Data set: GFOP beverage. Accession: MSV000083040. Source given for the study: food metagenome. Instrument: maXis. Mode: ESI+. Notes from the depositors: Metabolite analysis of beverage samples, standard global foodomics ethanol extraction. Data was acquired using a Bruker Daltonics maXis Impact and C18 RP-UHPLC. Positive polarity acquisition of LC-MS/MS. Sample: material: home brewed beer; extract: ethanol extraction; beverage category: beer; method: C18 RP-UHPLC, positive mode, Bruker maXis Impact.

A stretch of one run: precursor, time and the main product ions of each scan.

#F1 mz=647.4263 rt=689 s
337.1039; 525 | 338.1081; 64 | 380.2393; 50 | 447.2973; 56 | 505.3335; 85 | 563.3776; 57 | 632.0848; 73 | 632.4214; 92 |
632.7653; 55 | 647.4246; 1000

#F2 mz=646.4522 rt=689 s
135.0016; 207 | 184.8875; 174 | 313.1987; 160 | 337.1057; 1000 | 338.0949; 158 | 438.7838; 189 | 632.0919; 201 | 632.4166; 397 |
632.7563; 177

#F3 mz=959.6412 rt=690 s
99.0791; 39 | 190.8902; 34 | 533.3310; 39 | 649.4189; 58 | 707.4475; 42 | 959.6412; 1000

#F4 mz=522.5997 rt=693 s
190.9018; 106 | 522.5987; 1000

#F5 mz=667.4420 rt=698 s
135.0031; 71 | 467.8064; 41 | 510.3269; 39 | 651.4355; 71 | 667.4471; 1000

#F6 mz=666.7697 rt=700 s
132.9883; 55 | 226.9487; 49 | 284.8138; 56 | 409.2624; 49 | 475.2951; 46 | 481.3012; 59 | 651.4335; 93 | 651.7594; 51 |
652.7743; 46 | 666.7684; 1000

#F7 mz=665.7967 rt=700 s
90.9755; 371 | 158.9627; 1000 | 409.2588; 418 | 417.2353; 461 | 481.3004; 509 | 505.3383; 414 | 563.3772; 500 | 649.4069; 358 |
651.4325; 638 | 651.7701; 741

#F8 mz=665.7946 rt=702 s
337.1036; 426 | 371.2446; 431 | 447.2948; 402 | 452.2879; 603 | 467.3108; 1000 | 539.3395; 397 | 591.3694; 627 | 622.4248; 440 |
651.7591; 890 | 663.4732; 455

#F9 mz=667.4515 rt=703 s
158.9618; 26 | 184.9781; 32 | 423.2574; 24 | 447.2949; 31 | 452.2802; 26 | 467.3040; 26 | 591.3746; 26 | 651.4282; 33 |
652.4372; 41 | 667.4493; 1000

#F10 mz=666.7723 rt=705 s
135.0007; 100 | 158.9649; 118 | 380.2460; 80 | 409.2730; 80 | 438.2900; 101 | 438.7888; 78 | 505.3319; 135 | 632.4378; 74 |
651.7755; 135 | 666.7720; 1000

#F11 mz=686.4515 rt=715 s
87.0437; 31 | 179.0290; 39 | 417.2498; 38 | 533.3259; 40 | 591.3647; 39 | 649.4207; 34 | 671.1198; 51 | 671.4419; 32 |
683.4482; 33 | 686.4503; 1000

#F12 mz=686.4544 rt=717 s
200.1243; 34 | 226.9471; 31 | 394.2470; 40 | 481.3160; 29 | 533.3320; 50 | 591.3760; 40 | 670.7843; 73 | 671.1111; 32 |
683.4412; 49 | 686.4528; 1000

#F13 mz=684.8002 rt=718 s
135.0029; 834 | 179.0293; 669 | 313.2019; 645 | 394.2489; 727 | 438.2822; 703 | 525.3528; 1000 | 591.3775; 785

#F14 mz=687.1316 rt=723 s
438.2903; 30 | 467.3079; 42 | 685.4393; 217 | 687.1378; 1000

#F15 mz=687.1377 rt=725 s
135.0043; 72 | 175.1349; 34 | 438.2932; 43 | 685.4384; 179 | 687.1371; 1000

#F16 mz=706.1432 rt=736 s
337.1065; 51 | 365.1434; 72 | 539.3542; 70 | 690.1297; 94 | 706.1440; 1000

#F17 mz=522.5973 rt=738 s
522.5991; 1000

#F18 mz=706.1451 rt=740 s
337.1056; 50 | 365.1437; 109 | 409.7733; 57 | 621.4097; 64 | 706.1452; 1000

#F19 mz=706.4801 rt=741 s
135.0022; 95 | 337.1043; 57 | 365.1375; 101 | 706.4843; 1000

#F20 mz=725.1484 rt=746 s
135.0039; 53 | 481.8096; 45 | 533.3335; 44 | 591.3782; 77 | 685.4365; 102 | 686.4360; 70 | 706.4877; 50 | 709.4850; 46 |
725.1456; 1000

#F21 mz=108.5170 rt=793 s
57.9363; 942 | 88.0041; 401 | 97.0087; 1000 | 99.9485; 333 | 101.9490; 786 | 102.9557; 529 | 106.0131; 425

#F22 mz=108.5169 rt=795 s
55.9363; 234 | 57.9369; 547 | 87.0014; 380 | 88.0030; 532 | 97.0099; 790 | 99.9476; 1000 | 101.9486; 377 | 106.0126; 365

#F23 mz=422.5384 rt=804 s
98.9771; 155 | 112.9913; 127 | 131.0003; 1000 | 134.9936; 156 | 149.0106; 988 | 167.0205; 480 | 252.9155; 130 | 291.9336; 123 |
304.9028; 120 | 393.9680; 211

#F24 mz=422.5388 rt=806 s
131.0010; 1000 | 149.0115; 628 | 162.9732; 89 | 167.0216; 446 | 224.9199; 109 | 290.9265; 89 | 297.9862; 94 | 373.9640; 95 |
393.9760; 87

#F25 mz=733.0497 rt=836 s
115.0386; 87 | 131.0030; 181 | 149.0118; 157 | 167.0157; 96 | 377.0136; 198 | 602.0271; 174 | 622.0288; 609 | 623.0464; 121 |
644.0107; 1000 | 645.0138; 87

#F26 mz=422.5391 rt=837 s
112.9925; 154 | 131.0014; 1000 | 149.0116; 732 | 167.0228; 383

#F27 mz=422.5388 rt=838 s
130.9998; 863 | 134.9961; 208 | 149.0097; 1000 | 167.0234; 500 | 413.9767; 213

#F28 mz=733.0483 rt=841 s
131.0006; 259 | 149.0127; 233 | 167.0216; 145 | 377.0146; 583 | 622.0327; 1000 | 623.0333; 103 | 644.0074; 895
